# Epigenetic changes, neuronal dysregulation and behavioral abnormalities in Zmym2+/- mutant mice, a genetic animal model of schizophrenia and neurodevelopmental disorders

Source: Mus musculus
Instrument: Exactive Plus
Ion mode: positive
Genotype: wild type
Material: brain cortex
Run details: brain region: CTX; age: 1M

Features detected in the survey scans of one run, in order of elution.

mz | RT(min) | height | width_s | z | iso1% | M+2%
604.506 | 8.93 | 2.6e5 | 2 | - | - | -
833.587 | 8.93 | 5.7e5 | 2 | - | - | -
906.595 | 8.93 | 3.7e5 | 3 | - | - | -
758.567 | 8.93 | 3.2e5 | 4 | - | - | -
530.529 | 8.93 | 3.1e5 | 4 | - | - | -
787.039 | 8.94 | 6.4e5 | 2 | - | - | -
330.337 | 8.94 | 3.1e5 | 6 | - | - | -
264.268 | 8.94 | 2.5e5 | 3 | - | - | -
773.588 | 8.94 | 2.3e5 | 2 | - | - | -
740.519 | 8.94 | 2.2e5 | 2 | - | - | -
760.432 | 8.94 | 3.0e5 | 2 | - | - | -
624.604 | 8.95 | 6.4e5 | 3 | - | - | -
756.551 | 8.95 | 4.8e5 | 5 | - | - | -
751.594 | 8.95 | 6.9e5 | 2 | - | - | -
778.563 | 8.95 | 5.4e5 | 2 | - | - | -
862.559 | 8.95 | 3.3e5 | 2 | - | - | -
339.289 | 8.95 | 3.0e5 | 3 | - | - | -
798.599 | 8.96 | 3.7e5 | 4 | - | - | -
339.345 | 8.96 | 7.9e5 | 6 | - | - | -
796.044 | 8.96 | 5.4e5 | 3 | - | - | -
861.618 | 8.96 | 3.4e5 | 3 | - | - | -
828.613 | 8.96 | 2.9e5 | 3 | - | - | -
755.623 | 8.97 | 3.8e5 | 3 | - | - | -
754.619 | 8.98 | 6.9e5 | 4 | - | - | -
651.509 | 8.99 | 4.6e5 | 4 | - | - | -
830.501 | 8.99 | 6.8e5 | 5 | 1 | 74 | -
833.052 | 8.99 | 4.6e5 | 4 | - | - | -
844.653 | 9.00 | 3.9e5 | 5 | - | - | -
892.653 | 9.00 | 3.6e5 | 3 | - | - | -
817.544 | 9.00 | 2.0e5 | 1 | - | - | -
807.573 | 9.00 | 2.5e5 | 11 | - | - | -
772.524 | 9.01 | 5.5e5 | 5 | 1 | 41 | -
574.540 | 9.01 | 2.0e5 | 2 | - | - | -
753.558 | 9.02 | 5.2e5 | 6 | - | - | -
758.569 | 9.02 | 2.0e5 | 2 | - | - | -
799.526 | 9.03 | 7.2e5 | 3 | - | - | -
412.778 | 9.03 | 4.4e5 | 3 | - | - | -
399.770 | 9.03 | 2.4e5 | 2 | - | - | -
244.191 | 9.03 | 1.7e5 | 5 | - | - | -
742.573 | 9.04 | 4.1e5 | 7 | - | - | -
569.570 | 9.04 | 2.7e5 | 6 | - | - | -
341.305 | 9.04 | 1.7e5 | 1 | - | - | -
821.589 | 9.04 | 6.1e5 | 7 | - | - | -
868.652 | 9.04 | 6.9e5 | 5 | - | - | -
800.028 | 9.04 | 5.2e5 | 2 | - | - | -
808.549 | 9.05 | 7.0e5 | 4 | 2 | 122 | -
910.630 | 9.05 | 3.5e5 | 4 | - | - | -
770.610 | 9.05 | 2.1e5 | 2 | - | - | -
723.598 | 9.06 | 6.9e5 | 4 | - | - | -
869.654 | 9.06 | 4.7e5 | 3 | - | - | -
769.484 | 9.06 | 4.3e5 | 4 | - | - | -
331.284 | 9.06 | 2.7e5 | 11 | - | - | -
853.506 | 9.06 | 2.5e5 | 5 | - | - | -
568.566 | 9.07 | 5.6e5 | 5 | - | - | -
830.076 | 9.07 | 4.0e5 | 4 | - | - | -
424.777 | 9.07 | 7.1e5 | 5 | 2 | 71 | -
788.531 | 9.08 | 6.9e5 | 4 | - | - | -
819.572 | 9.08 | 4.9e5 | 3 | - | - | -
822.090 | 9.08 | 4.6e5 | 4 | - | - | -
719.545 | 9.08 | 2.1e5 | 2 | - | - | -
244.264 | 9.08 | 2.0e5 | 6 | - | - | -
821.552 | 9.08 | 2.4e5 | 5 | - | - | -
279.159 | 9.09 | 1.7e5 | 5 | - | - | -
420.319 | 9.09 | 1.5e5 | 5 | - | - | -
814.560 | 9.09 | 8.0e5 | 5 | - | - | -
812.545 | 9.09 | 4.2e5 | 2 | - | - | -
820.042 | 9.09 | 2.6e5 | 4 | - | - | -
610.540 | 9.09 | 7.7e5 | 3 | 1 | 39 | -
806.500 | 9.09 | 6.5e5 | 5 | 1 | 45 | -
852.506 | 9.09 | 4.6e5 | 6 | - | - | -
739.544 | 9.09 | 4.5e5 | 2 | - | - | -
574.556 | 9.09 | 4.4e5 | 3 | - | - | -
772.525 | 9.09 | 2.7e5 | 3 | - | - | -
617.513 | 9.09 | 2.6e5 | 3 | - | - | -
818.604 | 9.09 | 2.4e5 | 2 | - | - | -
341.305 | 9.09 | 2.3e5 | 2 | - | - | -
556.421 | 9.09 | 1.2e5 | 2 | - | - | -
732.555 | 9.10 | 7.3e5 | 3 | 1 | 52 | -
894.553 | 9.10 | 3.2e5 | 3 | - | - | -
830.501 | 9.10 | 2.0e5 | 3 | - | - | -
227.183 | 9.10 | 1.3e5 | 2 | - | - | -
615.495 | 9.10 | 2.6e5 | 3 | - | - | -
799.019 | 9.10 | 2.0e5 | 2 | - | - | -
458.347 | 9.10 | 1.6e5 | 4 | - | - | -
414.358 | 9.10 | 1.4e5 | 2 | - | - | -
283.263 | 9.10 | 1.2e5 | 5 | - | - | -
815.536 | 9.11 | 3.7e5 | 3 | - | - | -
874.488 | 9.11 | 3.4e5 | 5 | - | - | -
692.522 | 9.11 | 1.7e5 | 3 | - | - | -
470.384 | 9.11 | 1.4e5 | 2 | - | - | -
570.437 | 9.11 | 1.3e5 | 5 | - | - | -
370.331 | 9.11 | 1.2e5 | 3 | - | - | -
422.326 | 9.11 | 7.9e4 | 3 | - | - | -
917.558 | 9.11 | 5.1e5 | 3 | 1 | 55 | -
857.586 | 9.11 | 3.5e5 | 5 | - | - | -
530.514 | 9.11 | 2.2e5 | 3 | - | - | -
406.777 | 9.11 | 1.3e5 | 2 | - | - | -
551.425 | 9.11 | 9.2e4 | 3 | - | - | -
805.581 | 9.12 | 4.3e5 | 4 | - | - | -
360.324 | 9.12 | 3.5e5 | 3 | - | - | -
614.549 | 9.12 | 2.9e5 | 3 | 1 | 43 | -
858.524 | 9.12 | 2.7e5 | 6 | 1 | 65 | -
655.469 | 9.12 | 2.0e5 | 3 | - | - | -
893.560 | 9.12 | 1.9e5 | 2 | - | - | -
904.589 | 9.12 | 1.5e5 | 2 | - | - | -
764.522 | 9.12 | 1.3e5 | 1 | - | - | -
612.592 | 9.12 | 1.3e5 | 2 | - | - | -
339.289 | 9.12 | 1.2e5 | 3 | - | - | -
447.346 | 9.12 | 9.0e4 | 3 | - | - | -
886.631 | 9.12 | 7.4e5 | 3 | 1 | 62 | 24
860.543 | 9.12 | 4.5e5 | 2 | - | - | -
369.384 | 9.12 | 3.8e5 | 3 | 1 | 37 | -
845.588 | 9.12 | 3.0e5 | 2 | - | - | -
742.538 | 9.12 | 2.8e5 | 5 | - | - | -
876.504 | 9.12 | 2.3e5 | 2 | - | - | -
555.535 | 9.12 | 1.9e5 | 2 | - | - | -
875.492 | 9.12 | 1.6e5 | 3 | - | - | -
397.331 | 9.12 | 1.5e5 | 3 | - | - | -
900.571 | 9.12 | 1.4e5 | 2 | - | - | -
849.560 | 9.12 | 9.5e4 | 2 | - | - | -
836.512 | 9.12 | 9.1e4 | 2 | - | - | -
458.384 | 9.12 | 8.8e4 | 2 | - | - | -
824.617 | 9.13 | 4.9e5 | 3 | 1 | 62 | -
820.547 | 9.13 | 4.7e5 | 3 | - | - | -
844.584 | 9.13 | 3.3e5 | 3 | - | - | -
738.623 | 9.13 | 3.2e5 | 3 | 1 | 41 | -
788.545 | 9.13 | 2.6e5 | 4 | - | - | -
359.315 | 9.13 | 2.1e5 | 14 | - | - | -
737.553 | 9.13 | 1.9e5 | 2 | - | - | -
310.310 | 9.13 | 1.8e5 | 4 | - | - | -
602.548 | 9.13 | 1.6e5 | 2 | - | - | -
653.550 | 9.13 | 1.6e5 | 2 | - | - | -
364.257 | 9.13 | 1.4e5 | 5 | - | - | -
646.524 | 9.13 | 1.3e5 | 2 | - | - | -
353.324 | 9.13 | 1.3e5 | 3 | - | - | -
400.342 | 9.13 | 1.2e5 | 3 | - | - | -
439.378 | 9.13 | 1.2e5 | 2 | - | - | -
376.342 | 9.13 | 1.1e5 | 3 | - | - | -
302.305 | 9.13 | 1.0e5 | 2 | - | - | -
246.944 | 9.13 | 1.0e5 | 2 | - | - | -
282.905 | 9.13 | 1.0e5 | 4 | - | - | -
512.504 | 9.13 | 1.0e5 | 2 | - | - | -
437.374 | 9.13 | 9.8e4 | 3 | - | - | -
684.556 | 9.13 | 6.0e5 | 3 | 1 | 59 | -
580.566 | 9.13 | 2.8e5 | 3 | - | - | -
498.416 | 9.13 | 1.6e5 | 2 | - | - | -
372.347 | 9.13 | 1.6e5 | 4 | - | - | -
383.315 | 9.13 | 1.2e5 | 3 | - | - | -
312.326 | 9.13 | 9.5e4 | 2 | - | - | -
450.357 | 9.13 | 9.2e4 | 2 | - | - | -
774.640 | 9.13 | 4.5e5 | 2 | 1 | 51 | -
581.570 | 9.13 | 1.9e5 | 2 | - | - | -
353.266 | 9.13 | 1.5e5 | 2 | - | - | -
340.348 | 9.13 | 1.4e5 | 3 | - | - | -
598.468 | 9.13 | 1.2e5 | 2 | - | - | -
226.216 | 9.13 | 7.5e4 | 3 | - | - | -
780.627 | 9.14 | 5.5e5 | 3 | 1 | 45 | -
689.511 | 9.14 | 2.8e5 | 2 | - | - | -
484.399 | 9.14 | 1.8e5 | 2 | - | - | -
530.478 | 9.14 | 1.8e5 | 3 | - | - | -
618.581 | 9.14 | 1.3e5 | 2 | - | - | -
430.888 | 9.14 | 1.0e5 | 2 | - | - | -
864.575 | 9.14 | 2.9e5 | 3 | 1 | 58 | -
589.533 | 9.14 | 1.7e5 | 1 | - | - | -
246.206 | 9.14 | 9.8e4 | 2 | - | - | -
355.284 | 9.14 | 7.5e4 | 2 | - | - | -
553.459 | 9.15 | 5.1e5 | 2 | 1 | 38 | -
743.542 | 9.15 | 2.5e5 | 6 | - | - | -
766.572 | 9.15 | 2.5e5 | 3 | - | - | -
829.681 | 9.15 | 2.0e5 | 1 | - | - | -
809.651 | 9.15 | 1.3e5 | 1 | - | - | -
278.233 | 9.15 | 1.3e5 | 3 | - | - | -
255.232 | 9.15 | 8.7e4 | 1 | - | - | -
531.478 | 9.15 | 2.1e5 | 2 | - | - | -
419.352 | 9.16 | 3.1e5 | 4 | - | - | -
869.560 | 9.16 | 7.9e5 | 2 | 1 | 56 | -
355.321 | 9.16 | 1.2e5 | 3 | - | - | -
228.933 | 9.16 | 1.0e5 | 3 | - | - | -
475.414 | 9.17 | 7.4e5 | 3 | 1 | 38 | -
846.553 | 9.17 | 6.2e5 | 4 | - | - | -
752.046 | 9.17 | 5.3e5 | 3 | - | - | -
816.067 | 9.17 | 4.5e5 | 3 | - | - | -
852.569 | 9.17 | 4.3e5 | 5 | 1 | 50 | -
392.780 | 9.17 | 1.8e5 | 2 | - | - | -
722.558 | 9.17 | 3.8e5 | 4 | - | - | -
750.618 | 9.17 | 2.6e5 | 3 | - | - | -
561.525 | 9.17 | 2.3e5 | 3 | - | - | -
847.557 | 9.18 | 3.7e5 | 5 | - | - | -
763.490 | 9.18 | 3.0e5 | 2 | - | - | -
820.657 | 9.18 | 7.1e5 | 3 | - | - | -
775.096 | 9.19 | 3.8e5 | 2 | - | - | -
605.551 | 9.19 | 5.5e5 | 4 | - | - | -
824.659 | 9.20 | 6.1e5 | 3 | 1 | 61 | -
821.656 | 9.20 | 4.1e5 | 3 | - | - | -
777.052 | 9.20 | 3.7e5 | 2 | - | - | -
703.515 | 9.20 | 2.2e5 | 1 | - | - | -
745.559 | 9.20 | 1.7e5 | 2 | - | - | -
788.041 | 9.20 | 1.7e5 | 1 | - | - | -
794.604 | 9.20 | 7.2e5 | 4 | - | - | -
606.555 | 9.20 | 4.2e5 | 2 | - | - | -
